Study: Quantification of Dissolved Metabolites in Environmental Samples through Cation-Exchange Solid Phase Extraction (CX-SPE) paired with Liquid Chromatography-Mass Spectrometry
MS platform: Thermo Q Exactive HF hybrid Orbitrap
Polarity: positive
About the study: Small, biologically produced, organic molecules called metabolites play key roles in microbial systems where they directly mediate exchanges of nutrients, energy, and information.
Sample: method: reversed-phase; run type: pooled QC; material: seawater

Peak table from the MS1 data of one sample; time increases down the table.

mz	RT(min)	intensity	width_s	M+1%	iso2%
124.544	7.50	3.6e5	94	-	-
237.196	7.50	3.3e5	3	-	-
199.615	7.50	3.0e5	3	-	-
143.011	7.50	2.8e5	125	-	-
321.149	7.50	1.2e5	3	-	-
140.015	7.50	7.8e4	110	-	-
182.033	7.50	7.7e4	62	-	-
185.024	7.50	2.5e5	56	-	-
225.030	7.50	2.1e5	145	-	-
109.522	7.50	1.0e5	74	-	-
168.010	7.50	1.0e5	174	-	-
233.117	7.50	9.7e4	6	-	-
111.541	7.51	3.6e5	15	-	-
123.551	7.51	1.1e5	27	-	-
196.882	7.51	1.0e5	2	-	-
235.076	7.51	9.5e4	6	-	-
188.564	7.52	4.4e5	9	-	-
286.157	7.52	2.8e5	3	-	-
102.028	7.52	1.1e5	5	-	-
214.070	7.52	8.6e4	2	-	-
261.185	7.52	7.6e4	4	-	-
334.180	7.52	1.0e5	5	-	-
158.154	7.53	6.3e5	4	12	-
331.133	7.53	4.3e5	5	23	-
156.984	7.53	4.2e5	166	-	-
196.017	7.53	3.2e5	144	-	-
384.181	7.53	2.1e5	5	24	-
219.102	7.53	2.7e5	3	19	-
261.149	7.53	1.6e5	4	-	-
177.091	7.54	5.1e5	4	12	-
198.011	7.54	6.1e5	134	-	-
94.547	7.54	9.4e4	8	-	-
306.149	7.54	7.9e4	6	-	-
190.123	7.55	1.0e5	4	-	-
257.117	7.55	9.1e4	5	-	-
224.201	7.56	1.2e5	12	-	-
268.064	7.56	1.2e5	10	-	-
247.246	7.57	8.9e4	20	-	-
177.128	7.57	7.6e4	6	-	-
123.046	7.58	2.4e5	93	-	-
113.060	7.58	1.2e5	3	-	-
253.086	7.58	2.8e5	3	19	-
172.170	7.58	1.8e5	4	-	-
303.123	7.58	1.0e5	2	-	-
225.095	7.60	1.5e5	3	-	-
102.092	7.60	1.4e5	3	-	-
94.546	7.61	1.3e5	36	-	-
232.170	7.61	8.5e4	4	-	-
123.545	7.62	1.2e5	19	-	-
102.041	7.62	9.0e4	8	-	-
106.029	7.62	8.6e4	73	-	-
111.537	7.63	9.2e4	10	-	-
243.243	7.63	1.3e5	3	-	-
246.243	7.64	4.7e5	21	-	-
181.090	7.64	1.5e5	65	25	-
214.180	7.64	1.5e5	15	-	-
115.016	7.64	1.2e5	58	-	-
141.014	7.64	9.1e4	118	-	-
255.157	7.65	1.2e5	2	-	-
171.138	7.65	8.9e4	4	-	-
233.175	7.65	8.0e4	3	-	-
209.077	7.65	3.4e5	2	-	-
114.017	7.65	2.1e5	67	-	-
253.041	7.67	9.0e4	2	-	-
189.065	7.67	4.9e5	2	-	-
262.050	7.67	4.9e5	3	-	-
160.031	7.67	3.6e5	4	19	-
181.072	7.67	3.2e5	3	-	-
180.544	7.67	2.3e5	3	-	-
200.586	7.67	2.2e5	3	-	-
228.062	7.67	1.8e5	2	-	-
209.578	7.67	1.7e5	7	-	-
283.006	7.67	1.7e5	7	-	-
147.035	7.67	1.4e5	3	-	-
314.090	7.67	1.3e5	2	-	-
192.057	7.67	9.6e4	2	-	-
190.058	7.68	6.7e5	5	-	-
210.572	7.68	2.5e5	4	-	-
404.584	7.68	2.0e5	5	-	-
282.020	7.68	1.0e5	2	-	-
177.552	7.68	8.8e4	2	-	-
277.084	7.68	8.5e4	2	-	-
209.573	7.68	4.9e5	7	19	-
354.033	7.68	2.1e5	5	-	-
211.115	7.68	1.6e5	3	-	-
245.588	7.68	1.4e5	2	-	-
323.047	7.68	1.0e5	2	-	-
267.601	7.68	1.0e5	2	-	-
195.550	7.68	8.9e4	2	-	-
233.063	7.69	4.8e5	5	-	-
287.071	7.69	3.6e5	4	-	-
373.099	7.69	2.7e5	3	45	-
296.038	7.69	2.0e5	6	-	-
198.046	7.69	1.9e5	4	-	-
323.091	7.69	1.7e5	6	-	-
617.666	7.69	1.7e5	4	81	-
223.163	7.69	1.6e5	45	-	-
341.017	7.69	1.4e5	6	-	-
152.042	7.69	1.0e5	2	-	-
439.657	7.69	6.2e5	3	44	-
544.119	7.69	4.7e5	5	24	-
381.099	7.69	4.4e5	6	-	-
372.063	7.69	3.3e5	7	-	-
197.048	7.69	3.0e5	4	37	-
467.657	7.69	3.0e5	2	-	-
281.078	7.69	2.9e5	4	-	-
392.636	7.69	2.2e5	3	-	-
278.085	7.69	1.6e5	1	-	-
459.629	7.69	1.5e5	2	-	-
517.142	7.69	1.4e5	5	-	-
444.199	7.69	1.4e5	4	-	-
256.119	7.69	1.4e5	3	-	-
324.033	7.69	1.4e5	2	-	-
455.136	7.69	1.4e5	2	-	-
357.079	7.69	1.3e5	2	-	-
283.095	7.69	1.2e5	2	-	-
491.143	7.69	7.9e4	2	-	-
341.601	7.70	3.4e5	4	66	-
661.728	7.70	3.0e5	3	-	-
283.074	7.70	3.0e5	4	35	-
331.615	7.70	2.7e5	4	62	-
288.071	7.70	2.5e5	4	-	-
200.045	7.70	2.5e5	7	-	-
491.110	7.70	2.4e5	5	-	-
511.627	7.70	2.3e5	4	-	-
175.535	7.70	2.2e5	6	-	-
201.043	7.70	1.8e5	3	-	-
382.091	7.70	1.6e5	4	-	-
218.090	7.70	1.5e5	2	-	-
330.059	7.70	1.4e5	4	-	-
213.860	7.70	1.4e5	4	-	-
267.103	7.70	1.2e5	5	-	-
296.000	7.70	1.2e5	4	-	-
556.096	7.70	1.0e5	5	-	-
528.115	7.70	9.7e4	4	-	-
487.152	7.70	4.7e5	3	21	-
317.091	7.70	3.8e5	6	-	-
200.038	7.70	2.4e5	4	-	-
261.563	7.70	2.2e5	3	-	-
102.092	7.70	1.8e5	9	-	-
526.145	7.70	1.7e5	3	-	-
354.089	7.70	1.6e5	4	-	-
347.590	7.70	1.5e5	4	-	-
224.012	7.70	1.5e5	5	-	-
218.085	7.70	1.4e5	3	-	-
503.093	7.70	1.4e5	4	-	-
497.136	7.70	1.4e5	3	-	-
384.040	7.70	1.3e5	6	-	-
255.102	7.70	1.3e5	4	-	-
356.092	7.70	1.1e5	2	-	-
341.109	7.70	1.1e5	4	-	-
465.119	7.70	1.0e5	2	-	-
254.078	7.71	6.8e5	6	-	-
489.147	7.71	6.6e5	3	25	-
119.063	7.71	6.3e5	3	-	-
223.040	7.71	5.1e5	3	-	-
372.101	7.71	4.8e5	3	36	-
298.042	7.71	4.6e5	6	-	-
449.656	7.71	3.5e5	3	45	-
341.615	7.71	3.3e5	2	-	-
159.027	7.71	3.1e5	3	-	-
91.042	7.71	2.7e5	4	-	-
348.610	7.71	2.6e5	3	-	-
122.060	7.71	2.4e5	734	-	-
364.118	7.71	2.3e5	5	-	-
252.046	7.71	2.2e5	2	-	-
214.320	7.71	2.0e5	3	-	-
362.119	7.71	2.0e5	4	-	-
453.134	7.71	1.9e5	2	63	-
316.053	7.71	1.8e5	2	-	-
117.734	7.71	1.8e5	4	-	-
474.645	7.71	1.8e5	2	-	-
91.055	7.71	1.6e5	4	-	-
319.087	7.71	1.6e5	4	-	-
397.085	7.71	1.5e5	6	-	-
342.613	7.71	1.5e5	2	-	-
281.578	7.71	1.4e5	4	-	-
450.141	7.71	1.4e5	4	-	-
246.058	7.71	1.4e5	5	-	-
458.671	7.71	1.4e5	2	-	-
170.027	7.71	1.4e5	6	-	-
213.082	7.71	1.4e5	2	-	-
555.697	7.71	1.3e5	3	-	-
174.954	7.71	1.2e5	5	-	-
554.099	7.71	1.1e5	6	-	-
185.559	7.71	9.5e4	6	-	-
211.073	7.71	8.7e4	5	-	-
286.073	7.71	7.0e5	4	32	-
453.628	7.71	6.1e5	2	-	-
353.127	7.71	5.8e5	4	58	-
462.154	7.71	5.4e5	3	48	-
369.101	7.71	3.9e5	3	59	-
254.574	7.71	3.7e5	5	-	-
237.091	7.71	3.6e5	2	-	-
345.086	7.71	3.3e5	5	-	-
455.130	7.71	3.2e5	2	55	-
159.011	7.71	3.1e5	4	-	-
343.091	7.71	3.0e5	5	-	-
355.613	7.71	2.9e5	4	66	-
501.096	7.71	2.8e5	6	-	-
329.040	7.71	2.5e5	7	-	-
450.083	7.71	2.3e5	6	-	-
560.673	7.71	2.0e5	3	77	-
213.798	7.71	1.8e5	4	-	-
459.127	7.71	1.7e5	2	-	-
142.000	7.71	1.6e5	3	-	-
356.059	7.71	1.5e5	5	-	-
207.140	7.71	1.3e5	3	-	-
460.127	7.71	1.3e5	2	-	-
217.082	7.71	1.3e5	4	-	-
374.099	7.71	1.2e5	3	-	-
221.394	7.71	1.2e5	4	-	-
447.347	7.71	1.2e5	4	-	-
375.117	7.71	1.2e5	4	-	-
583.150	7.71	1.1e5	2	-	-
662.228	7.71	1.0e5	2	-	-
515.118	7.71	9.2e4	2	-	-
123.519	7.71	8.2e4	3	-	-
363.112	7.71	7.9e4	3	-	-
267.099	7.72	4.3e5	6	-	-
217.562	7.72	2.6e5	4	-	-
382.043	7.72	2.3e5	6	-	-
212.074	7.72	2.3e5	6	-	-
371.085	7.72	2.0e5	6	-	-
202.043	7.72	1.8e5	5	-	-
159.025	7.72	1.7e5	4	-	-
295.606	7.72	1.6e5	3	-	-
275.594	7.72	1.5e5	2	-	-
336.160	7.72	1.3e5	5	-	-
343.062	7.72	1.3e5	6	-	-
216.561	7.72	1.3e5	3	-	-
391.284	7.72	1.2e5	6	-	-
198.065	7.72	1.1e5	3	-	-
200.547	7.72	1.1e5	3	-	-
315.096	7.72	4.5e5	5	-	-
197.569	7.72	3.3e5	5	-	-
458.129	7.72	2.3e5	4	-	-
286.095	7.72	2.0e5	5	-	-
367.106	7.72	1.9e5	3	-	-
303.076	7.72	1.7e5	4	-	-
303.589	7.72	1.4e5	3	-	-
276.091	7.72	1.3e5	5	-	-
515.147	7.72	1.1e5	3	-	-
287.572	7.72	9.7e4	2	-	-
175.075	7.72	9.1e4	3	-	-
183.989	7.72	7.9e4	10	-	-
91.030	7.72	7.7e4	47	-	-
295.601	7.73	2.7e5	5	45	-
425.097	7.73	1.8e5	6	-	-
286.614	7.73	1.7e5	4	-	-
180.573	7.73	1.7e5	5	-	-
381.629	7.73	1.6e5	2	-	-
197.046	7.73	1.5e5	6	-	-
233.565	7.73	1.3e5	2	-	-
131.076	7.73	9.9e4	38	-	-
293.999	7.73	6.0e5	6	-	-
440.153	7.73	3.9e5	2	-	-
181.072	7.73	3.2e5	4	-	-
195.050	7.73	2.5e5	4	-	-
371.070	7.73	1.5e5	7	-	-
203.107	7.73	1.2e5	4	-	-
506.110	7.73	1.1e5	5	-	-
197.565	7.73	1.0e5	3	-	-
210.074	7.73	8.4e4	4	-	-
168.547	7.74	1.1e5	2	-	-
190.058	7.74	6.9e5	2	16	-
160.030	7.74	5.0e5	3	-	-
348.275	7.74	2.7e5	3	-	-
219.101	7.74	1.6e5	4	-	-
159.560	7.74	1.6e5	3	-	-
110.522	7.74	1.4e5	2	-	-
405.116	7.74	1.4e5	2	-	-
255.011	7.74	1.3e5	6	-	-
314.090	7.74	1.3e5	2	-	-
324.033	7.74	1.3e5	3	-	-
318.556	7.74	1.2e5	2	-	-
237.000	7.75	2.7e5	7	-	-
227.070	7.75	1.7e5	2	-	-
228.062	7.75	1.5e5	4	31	-
195.974	7.75	1.3e5	4	-	-
386.998	7.75	9.5e4	3	-	-
188.561	7.76	3.3e5	4	-	-
295.227	7.76	1.4e5	4	-	-
147.035	7.76	1.2e5	3	-	-
241.050	7.76	1.1e5	3	-	-
192.057	7.76	8.4e4	3	-	-
315.149	7.76	1.4e5	12	-	-
253.041	7.76	1.2e5	3	-	-
194.154	7.76	7.8e4	7	-	-
177.091	7.77	2.7e5	4	-	-
291.113	7.77	2.7e5	3	-	-
350.175	7.77	1.4e5	6	-	-
208.079	7.77	1.0e5	4	-	-
171.035	7.78	3.1e5	111	-	-
317.139	7.78	1.6e5	3	-	-
253.086	7.78	9.5e4	5	-	-
143.997	7.79	4.0e5	90	-	-
113.060	7.79	1.4e5	3	-	-
213.091	7.79	1.3e5	36	-	-
99.532	7.79	9.9e4	28	-	-
214.902	7.79	8.2e4	2	-	-
158.003	7.79	5.6e5	89	-	-
304.176	7.79	2.9e5	3	-	-
309.131	7.79	1.2e5	3	-	-
217.123	7.79	1.1e5	5	-	-
332.207	7.79	8.6e4	2	-	-
258.207	7.80	1.4e5	3	-	-
235.133	7.80	8.7e4	4	-	-
102.041	7.80	8.5e4	3	-	-
148.019	7.80	1.1e5	53	-	-
111.021	7.81	3.2e5	4	-	-
277.018	7.81	2.3e5	8	-	-
185.173	7.81	1.0e5	34	-	-
278.011	7.81	1.5e5	11	-	-
270.152	7.81	1.2e5	3	-	-
129.052	7.81	7.6e4	27	-	-
225.094	7.82	6.6e5	3	-	-
219.138	7.82	6.5e5	3	15	-
193.564	7.82	2.2e5	3	20	-
176.014	7.82	1.3e5	53	-	-
242.121	7.83	9.9e4	3	-	-
90.526	7.84	6.4e5	112	-	-
225.091	7.84	1.1e5	4	-	-
102.028	7.85	9.3e4	4	-	-
189.091	7.85	9.0e4	5	-	-
102.092	7.85	1.7e5	6	-	-
101.985	7.85	1.3e5	241	-	-
268.064	7.86	1.2e5	15	-	-
265.104	7.87	1.0e5	3	-	-
199.169	7.87	8.7e4	7	-	-
220.079	7.87	7.8e4	11	-	-
151.035	7.87	5.9e5	351	-	-
223.041	7.87	7.6e4	5	-	-
272.186	7.88	6.2e5	3	14	-
300.217	7.88	3.5e5	3	14	-
208.597	7.88	2.3e5	3	34	-
277.141	7.88	1.2e5	3	-	-
102.041	7.88	9.9e4	4	-	-
209.077	7.89	2.9e5	6	-	-
195.138	7.89	2.0e5	3	15	-
364.191	7.89	1.2e5	6	-	-
299.183	7.89	8.1e4	3	-	-
260.201	7.89	7.7e4	5	-	-
214.902	7.89	9.5e4	2	-	-
102.092	7.90	1.7e5	6	-	-
226.098	7.90	8.4e4	5	-	-
283.097	7.90	2.7e5	3	20	-
262.238	7.90	8.5e4	12	-	-
172.170	7.91	4.5e5	3	13	-
193.564	7.91	2.9e5	5	24	-
158.961	7.91	9.5e4	46	-	-
186.185	7.92	2.2e5	4	-	-
182.009	7.92	1.0e5	3	-	-
247.133	7.92	9.6e4	3	-	-
116.002	7.93	2.4e5	99	-	-
102.028	7.93	9.9e4	5	-	-
153.033	7.94	9.3e4	211	-	-
282.113	7.94	8.0e4	3	-	-
223.042	7.94	7.6e4	6	-	-
266.173	7.94	2.1e5	4	-	-
273.097	7.94	8.0e4	3	-	-
319.139	7.95	3.0e5	3	20	-
364.197	7.95	2.3e5	3	-	-
98.513	7.95	2.3e5	125	-	-
289.249	7.95	1.7e5	4	-	-
341.121	7.95	1.7e5	3	-	-
331.133	7.95	1.6e5	5	-	-
247.165	7.95	5.8e5	3	12	-
113.964	7.95	5.4e5	111	-	-
185.024	7.95	1.9e5	352	-	-
384.181	7.95	8.6e4	6	-	-
269.147	7.96	6.4e5	3	-	-
292.223	7.96	3.7e5	3	14	-
130.086	7.96	1.3e5	3	-	-
98.995	7.96	1.2e5	227	-	-
231.159	7.97	1.6e5	3	-	-
214.110	7.97	1.2e5	2	-	-
306.026	7.97	1.2e5	8	-	-
158.981	7.98	1.4e5	318	-	-
102.041	7.98	1.0e5	3	-	-
111.021	7.99	3.7e5	25	-	-
192.565	7.99	1.5e5	5	-	-
421.049	7.99	1.6e5	9	-	-
245.079	8.00	4.3e5	4	13	-
190.050	8.00	2.7e5	4	-	-
268.155	8.00	1.6e5	5	-	-
423.045	8.00	7.7e4	8	-	-
209.077	8.01	2.4e5	3	-	-
179.107	8.01	1.8e5	5	-	-
147.031	8.01	1.4e5	223	-	-
319.133	8.01	9.3e4	6	-	-
188.564	8.03	6.6e5	10	-	-
467.153	8.03	9.0e4	4	-	-
211.054	8.04	2.5e5	3	28	-
215.164	8.04	9.6e4	3	-	-
165.070	8.05	8.7e4	103	-	-
198.527	8.05	7.6e4	3	-	-
219.048	8.06	2.8e5	3	15	-
264.106	8.06	8.1e4	3	-	-
225.091	8.06	1.4e5	11	-	-
